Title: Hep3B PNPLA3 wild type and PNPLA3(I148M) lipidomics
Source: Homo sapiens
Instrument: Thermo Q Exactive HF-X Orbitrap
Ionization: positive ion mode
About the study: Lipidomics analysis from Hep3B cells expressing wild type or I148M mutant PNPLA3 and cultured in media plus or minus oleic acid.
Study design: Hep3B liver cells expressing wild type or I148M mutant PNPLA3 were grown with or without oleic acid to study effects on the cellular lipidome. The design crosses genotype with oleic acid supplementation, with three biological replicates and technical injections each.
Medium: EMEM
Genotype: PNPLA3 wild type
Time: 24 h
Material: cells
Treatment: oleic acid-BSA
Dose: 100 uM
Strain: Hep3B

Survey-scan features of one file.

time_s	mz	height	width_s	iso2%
52	216.9225	2.7e6	5	-
52	218.9195	9.0e5	4	-
52	443.3337	5.5e5	9	-
52	487.3600	5.0e5	8	-
52	352.8970	5.0e5	6	-
53	280.0917	7.2e6	5	-
53	261.1306	4.7e6	7	1
53	226.9513	4.6e6	5	-
53	414.3363	1.9e6	7	-
53	284.1062	1.6e6	7	-
53	305.1567	1.0e6	8	-
53	245.0994	9.6e5	7	-
53	294.9386	6.4e5	6	-
53	348.0790	6.1e5	5	-
53	208.1351	5.7e5	5	-
53	306.0880	5.7e5	6	-
54	231.1201	8.4e5	8	-
54	275.1462	7.5e5	6	-
54	245.1358	7.3e5	8	-
54	244.1330	7.3e5	7	-
55	213.1095	1.2e6	7	-
55	201.1096	7.1e5	8	-
56	256.1753	6.5e5	16	-
57	215.1253	6.5e6	7	-
57	209.2011	1.9e6	6	-
57	271.1513	1.4e6	8	-
57	239.1487	1.1e6	16	-
57	243.1201	6.9e5	6	-
57	259.1513	6.8e5	7	-
58	398.3413	6.8e6	8	4
58	257.1357	5.2e6	6	-
58	331.2086	2.8e6	7	-
58	251.1851	2.2e6	10	-
58	233.0783	2.1e6	7	-
58	431.0944	6.3e5	7	-
58	301.1620	5.5e5	7	-
58	229.1409	3.9e6	6	-
58	315.1775	3.1e6	6	8
58	267.1564	1.9e6	7	-
58	225.1385	1.6e6	9	-
58	277.1279	1.5e6	9	-
58	254.1361	1.1e6	6	-
58	309.1669	1.0e6	7	-
58	269.1357	9.6e5	6	-
58	284.1179	8.9e5	7	-
58	309.2267	7.9e5	8	-
58	224.1854	7.6e5	9	-
58	315.0837	7.4e5	8	-
58	310.2220	6.0e5	8	-
58	265.1409	5.8e5	7	-
58	389.2502	5.2e5	6	-
59	207.1590	1.1e6	9	33
59	294.1544	1.1e6	9	-
59	293.1955	5.2e5	10	-
60	232.1905	5.7e5	8	-
60	250.1776	5.4e5	9	-
61	273.0907	9.1e5	9	-
61	259.1227	8.5e5	8	-
61	323.1460	7.0e5	10	-
61	306.2899	5.6e5	12	-
61	251.1639	5.2e5	10	-
62	322.1857	1.6e6	8	-
62	239.1277	5.3e5	9	-
64	228.1957	1.3e6	9	-
65	357.9557	2.1e6	5	59
65	317.1356	6.6e5	10	-
66	338.2531	1.2e6	10	-
66	229.6741	1.0e6	197	-
66	346.2222	5.9e5	8	-
67	318.1907	1.8e6	10	-
68	488.2638	4.6e6	9	6
68	281.1380	3.1e6	10	-
68	474.2844	3.0e6	10	6
68	488.2994	2.1e6	10	10
68	514.3159	1.4e6	11	-
68	446.2531	1.3e6	10	-
68	544.3627	1.2e6	9	-
69	299.1825	1.1e6	9	-
69	331.2487	8.8e5	9	-
69	294.2271	6.9e5	9	-
69	208.0393	5.5e5	313	-
70	473.2641	7.5e5	9	-
71	225.1959	3.5e6	7	4
71	249.2057	5.0e5	7	-
72	274.2738	3.2e6	284	-
72	360.1800	2.7e6	8	-
72	332.1488	2.3e6	9	-
72	315.1220	1.0e6	9	-
73	353.0781	8.5e5	8	-
74	288.2893	2.6e6	10	-
74	343.2950	2.0e6	8	-
74	230.1901	1.3e6	5	-
74	240.2319	7.7e5	8	-
74	313.3209	6.5e6	11	3
75	243.0837	6.1e5	7	-
77	272.2581	7.2e5	11	-
84	304.2996	6.7e6	11	2
84	306.2636	5.0e6	8	2
84	257.0993	6.9e5	8	-
84	289.2371	6.5e5	8	-
